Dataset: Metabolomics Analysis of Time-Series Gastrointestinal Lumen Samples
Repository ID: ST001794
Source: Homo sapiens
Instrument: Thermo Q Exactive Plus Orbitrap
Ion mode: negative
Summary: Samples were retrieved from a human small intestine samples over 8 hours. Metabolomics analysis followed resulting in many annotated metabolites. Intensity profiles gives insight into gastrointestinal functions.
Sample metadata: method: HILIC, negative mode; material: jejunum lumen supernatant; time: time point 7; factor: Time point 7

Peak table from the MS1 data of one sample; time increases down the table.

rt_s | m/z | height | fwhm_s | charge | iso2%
391 | 318.108 | 4.5e5 | 4 | 1 | -
392 | 61.987 | 3.1e5 | 4 | - | -
392 | 210.982 | 8.6e4 | 18 | - | -
392 | 129.018 | 6.7e5 | 15 | 1 | -
392 | 259.075 | 3.7e5 | 4 | 1 | 5
392 | 87.007 | 2.1e5 | 10 | - | -
392 | 85.028 | 2.0e5 | 15 | - | -
392 | 179.055 | 1.2e5 | 20 | - | -
392 | 502.155 | 1.1e5 | 2 | 1 | -
392 | 492.127 | 9.2e4 | 2 | - | -
393 | 140.984 | 1.1e5 | 22 | - | -
393 | 524.298 | 4.9e5 | 2 | 1 | 6
393 | 133.013 | 1.5e5 | 14 | - | -
393 | 165.018 | 9.2e4 | 29 | - | -
393 | 334.122 | 8.0e4 | 2 | - | -
394 | 293.087 | 1.4e5 | 4 | 1 | -
394 | 227.999 | 4.4e5 | 28 | - | -
394 | 160.840 | 3.7e5 | 3 | - | -
394 | 329.063 | 3.5e5 | 5 | 1 | 23
394 | 61.987 | 3.3e5 | 3 | - | -
394 | 147.028 | 1.1e5 | 32 | - | -
394 | 393.058 | 8.6e4 | 5 | 1 | 41
395 | 363.080 | 1.4e5 | 2 | 1 | -
395 | 102.955 | 1.0e5 | 10 | - | -
395 | 132.866 | 6.4e5 | 5 | - | -
395 | 302.150 | 2.2e5 | 2 | 1 | -
395 | 113.023 | 1.4e5 | 1 | - | -
395 | 190.927 | 1.0e5 | 30 | - | -
395 | 160.840 | 4.0e5 | 2 | - | -
395 | 565.300 | 2.2e5 | 3 | 1 | -
395 | 92.926 | 8.2e4 | 11 | - | -
396 | 520.266 | 8.4e4 | 2 | 1 | -
396 | 208.933 | 1.8e5 | 10 | - | -
396 | 115.919 | 1.3e5 | 11 | - | -
397 | 112.984 | 5.6e5 | 2 | - | -
397 | 113.023 | 1.2e5 | 11 | - | -
397 | 172.956 | 8.2e4 | 17 | - | -
397 | 129.018 | 6.6e5 | 16 | - | -
397 | 132.866 | 6.5e5 | 3 | - | -
397 | 160.840 | 4.9e5 | 3 | - | -
397 | 116.927 | 4.7e5 | 25 | - | -
397 | 142.997 | 4.6e5 | 9 | - | -
397 | 111.007 | 3.0e5 | 3 | 1 | -
397 | 496.267 | 1.1e5 | 2 | - | -
397 | 287.053 | 1.0e5 | 11 | - | -
397 | 201.087 | 9.6e4 | 5 | - | -
397 | 595.287 | 1.3e5 | 2 | 1 | -
398 | 140.009 | 3.1e5 | 2 | - | -
398 | 611.379 | 1.6e5 | 3 | 1 | -
398 | 97.003 | 1.8e5 | 2 | - | -
398 | 571.287 | 1.1e5 | 2 | - | -
399 | 599.319 | 4.4e5 | 2 | 1 | -
399 | 65.013 | 1.5e5 | 7 | - | -
399 | 296.024 | 8.0e4 | 4 | - | -
399 | 457.081 | 6.7e5 | 3 | 1 | 3
399 | 142.024 | 5.6e5 | 4 | 1 | -
399 | 140.009 | 3.8e5 | 3 | - | -
399 | 229.033 | 1.7e5 | 4 | - | -
400 | 597.303 | 3.3e5 | 2 | 1 | -
400 | 111.007 | 2.7e5 | 6 | - | -
400 | 285.995 | 8.3e4 | 4 | - | -
400 | 99.007 | 5.3e5 | 4 | - | -
400 | 462.176 | 1.8e5 | 2 | 1 | -
401 | 132.866 | 6.1e5 | 2 | - | -
401 | 133.013 | 1.5e5 | 2 | - | -
401 | 330.046 | 2.2e5 | 11 | 1 | -
402 | 213.879 | 1.0e5 | 3 | - | -
402 | 187.940 | 3.8e5 | 31 | - | -
402 | 112.986 | 3.7e5 | 5 | - | -
402 | 133.013 | 2.1e5 | 5 | - | -
402 | 166.016 | 1.5e5 | 3 | - | -
402 | 314.208 | 1.4e5 | 3 | 1 | -
402 | 232.931 | 1.2e5 | 31 | 1 | -
402 | 257.818 | 1.0e5 | 2 | - | -
402 | 334.176 | 9.6e4 | 3 | 1 | -
402 | 63.477 | 9.3e4 | 2 | - | -
402 | 255.821 | 9.2e4 | 2 | - | -
402 | 169.832 | 8.8e4 | 3 | - | -
403 | 100.932 | 3.9e5 | 32 | - | -
403 | 387.071 | 2.5e5 | 3 | 1 | -
403 | 85.028 | 1.4e5 | 9 | - | -
403 | 132.866 | 6.4e5 | 2 | - | -
403 | 593.272 | 1.1e5 | 2 | 1 | -
403 | 363.164 | 2.4e5 | 3 | 1 | -
404 | 61.987 | 2.5e5 | 2 | - | -
404 | 71.012 | 1.7e5 | 8 | - | -
404 | 112.984 | 5.0e5 | 6 | - | -
404 | 411.076 | 2.9e5 | 7 | 1 | -
404 | 139.025 | 1.9e5 | 3 | - | -
405 | 322.077 | 1.5e5 | 5 | 1 | -
405 | 300.056 | 4.9e5 | 5 | 1 | 2
405 | 141.018 | 3.9e5 | 6 | 1 | -
405 | 420.100 | 1.6e5 | 4 | 1 | -
405 | 201.039 | 1.4e5 | 6 | - | -
405 | 305.048 | 1.4e5 | 5 | 1 | -
405 | 183.034 | 9.1e4 | 6 | - | -
406 | 111.007 | 2.2e5 | 5 | - | -
406 | 494.311 | 1.5e5 | 2 | 1 | -
406 | 75.007 | 1.4e5 | 35 | - | -
406 | 300.192 | 1.1e5 | 2 | - | -
406 | 363.665 | 8.9e4 | 5 | 2 | -
406 | 381.094 | 8.1e4 | 2 | 1 | -
407 | 263.139 | 3.1e5 | 3 | 1 | -
407 | 142.997 | 3.0e5 | 4 | - | -
407 | 467.223 | 9.8e4 | 2 | 1 | -
407 | 61.987 | 2.2e5 | 5 | - | -
407 | 169.013 | 9.8e4 | 4 | - | -
407 | 448.160 | 9.2e4 | 3 | 1 | -
407 | 297.142 | 8.6e4 | 3 | - | -
408 | 99.007 | 4.2e5 | 4 | - | -
408 | 259.045 | 2.2e5 | 4 | - | -
408 | 151.060 | 1.1e5 | 4 | - | -
409 | 169.833 | 1.4e5 | 3 | - | -
409 | 167.835 | 1.1e5 | 3 | - | -
409 | 132.866 | 6.0e5 | 3 | - | -
409 | 313.032 | 5.7e5 | 4 | 1 | 28
409 | 205.838 | 5.2e5 | 2 | - | -
409 | 201.801 | 5.0e5 | 2 | - | -
409 | 207.835 | 4.4e5 | 2 | - | -
409 | 221.902 | 3.4e5 | 3 | - | -
409 | 193.814 | 3.0e5 | 1 | - | -
409 | 172.841 | 2.7e5 | 1 | - | -
409 | 219.844 | 2.6e5 | 3 | - | -
409 | 158.845 | 2.6e5 | 4 | - | -
409 | 261.891 | 2.1e5 | 2 | - | -
409 | 174.838 | 2.0e5 | 2 | - | -
409 | 485.165 | 1.6e5 | 3 | - | -
409 | 359.076 | 1.4e5 | 3 | 1 | 37
409 | 209.833 | 1.4e5 | 2 | - | -
409 | 179.839 | 1.3e5 | 1 | - | -
409 | 177.912 | 1.3e5 | 3 | - | -
409 | 263.889 | 1.3e5 | 2 | - | -
409 | 125.871 | 1.2e5 | 2 | - | -
409 | 150.885 | 1.2e5 | 2 | - | -
409 | 181.836 | 1.2e5 | 1 | - | -
409 | 297.868 | 1.1e5 | 2 | - | -
409 | 223.899 | 1.0e5 | 3 | - | -
409 | 395.052 | 9.8e4 | 3 | - | -
410 | 164.838 | 6.1e5 | 4 | - | -
410 | 351.038 | 5.4e5 | 3 | 1 | -
410 | 289.056 | 4.4e5 | 6 | 1 | -
410 | 214.995 | 3.0e5 | 27 | - | -
410 | 161.841 | 3.0e5 | 3 | - | -
410 | 70.944 | 3.0e5 | 3 | - | -
410 | 183.015 | 2.5e5 | 5 | - | -
410 | 256.821 | 2.3e5 | 3 | 1 | 88
410 | 175.023 | 2.1e5 | 6 | - | -
410 | 253.826 | 1.9e5 | 3 | - | -
410 | 511.290 | 1.9e5 | 2 | 1 | -
410 | 159.844 | 1.8e5 | 4 | - | -
410 | 221.841 | 1.6e5 | 3 | - | -
410 | 96.921 | 1.6e5 | 3 | - | -
410 | 152.882 | 1.3e5 | 2 | - | -
410 | 261.812 | 1.3e5 | 3 | - | -
410 | 299.865 | 1.2e5 | 2 | - | -
410 | 545.251 | 1.2e5 | 1 | - | -
410 | 325.032 | 1.2e5 | 4 | 1 | 24
410 | 493.145 | 1.2e5 | 2 | - | -
410 | 448.305 | 1.1e5 | 2 | 1 | -
410 | 315.832 | 1.1e5 | 3 | - | -
410 | 216.992 | 1.0e5 | 27 | - | -
410 | 116.002 | 9.8e4 | 2 | - | -
410 | 327.134 | 9.6e4 | 3 | - | -
410 | 402.121 | 9.6e4 | 2 | - | -
410 | 170.832 | 9.4e4 | 5 | - | -
410 | 115.002 | 9.2e4 | 32 | - | -
410 | 275.041 | 8.7e4 | 4 | - | -
410 | 271.045 | 8.6e4 | 7 | - | -
410 | 108.900 | 8.4e4 | 2 | - | -
410 | 162.841 | 5.7e5 | 3 | - | -
410 | 155.864 | 4.2e5 | 3 | - | -
410 | 166.834 | 2.9e5 | 2 | - | -
410 | 509.274 | 2.4e5 | 2 | 1 | -
410 | 213.879 | 1.3e5 | 3 | - | -
410 | 168.831 | 1.3e5 | 3 | - | -
410 | 414.179 | 1.1e5 | 2 | 1 | 20
410 | 465.303 | 1.0e5 | 3 | 1 | -
410 | 154.867 | 8.6e4 | 3 | - | -
410 | 407.110 | 8.1e4 | 2 | - | -
410 | 378.202 | 2.0e5 | 2 | 1 | -
410 | 286.911 | 1.2e5 | 2 | - | -
410 | 144.922 | 1.1e5 | 34 | - | -
411 | 210.930 | 3.4e5 | 2 | - | -
411 | 194.905 | 1.0e5 | 2 | - | -
411 | 255.034 | 9.3e4 | 2 | - | -
411 | 300.192 | 1.7e5 | 2 | 1 | -
411 | 82.970 | 1.5e5 | 2 | - | -
411 | 336.168 | 1.0e5 | 2 | - | -
412 | 136.890 | 2.6e5 | 9 | - | -
412 | 172.956 | 1.7e5 | 5 | - | -
412 | 191.815 | 9.8e4 | 5 | - | -
412 | 330.918 | 8.1e4 | 5 | - | -
412 | 293.150 | 2.5e5 | 4 | 1 | -
412 | 341.087 | 1.2e5 | 5 | 1 | -
412 | 132.922 | 1.1e5 | 4 | - | -
413 | 80.973 | 5.0e5 | 3 | - | -
413 | 82.970 | 2.3e5 | 2 | - | -
414 | 89.023 | 5.6e5 | 7 | - | -
414 | 115.919 | 1.5e5 | 9 | - | -
414 | 210.930 | 4.3e5 | 2 | - | -
